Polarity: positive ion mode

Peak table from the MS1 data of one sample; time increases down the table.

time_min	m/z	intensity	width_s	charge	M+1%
65.15	450.5	2.1e5	15	-	-
65.15	434.7	2.0e5	25	-	-
65.15	438.5	2.0e5	39	-	-
65.15	743.1	1.9e5	9	-	-
65.15	607.5	1.8e5	25	-	-
65.20	625.1	3.5e5	25	-	-
65.20	674.6	2.9e5	25	-	-
65.20	614.9	2.6e5	57	-	-
65.20	446.4	2.5e5	17	-	-
65.20	649.1	2.4e5	20	-	-
65.20	588.2	2.4e5	28	-	-
65.20	782.5	2.0e5	11	-	-
65.20	654.9	1.9e5	33	-	-
65.25	540.5	2.8e5	136	-	-
65.25	523.7	2.8e5	28	-	-
65.25	510.4	2.7e5	41	-	-
65.25	609.6	2.4e5	38	-	-
65.25	635.4	2.3e5	41	-	-
65.25	436.8	2.3e5	90	-	-
65.25	673.6	2.0e5	25	-	-
65.25	652.6	2.0e5	14	-	-
65.29	622.7	2.6e5	51	-	-
65.29	864.2	2.1e5	26	-	-
65.29	646.9	1.9e5	30	-	-
65.29	517.8	1.9e5	33	-	-
65.33	600.7	4.0e5	25	-	-
65.33	464.5	3.3e5	14	-	-
65.33	529.1	2.6e5	25	-	-
65.33	595.0	2.4e5	20	-	-
65.33	598.3	2.1e5	24	-	-
65.33	702.0	2.1e5	36	-	-
65.38	642.8	2.5e5	33	-	-
65.38	428.2	2.5e5	33	-	-
65.38	633.8	2.4e5	19	-	-
65.43	463.6	2.2e5	22	-	-
65.43	795.3	2.0e5	19	-	-
65.43	549.3	2.0e5	68	-	-
65.43	554.8	2.0e5	66	-	-
65.43	666.8	1.9e5	30	-	-
65.47	575.1	2.2e5	16	-	-
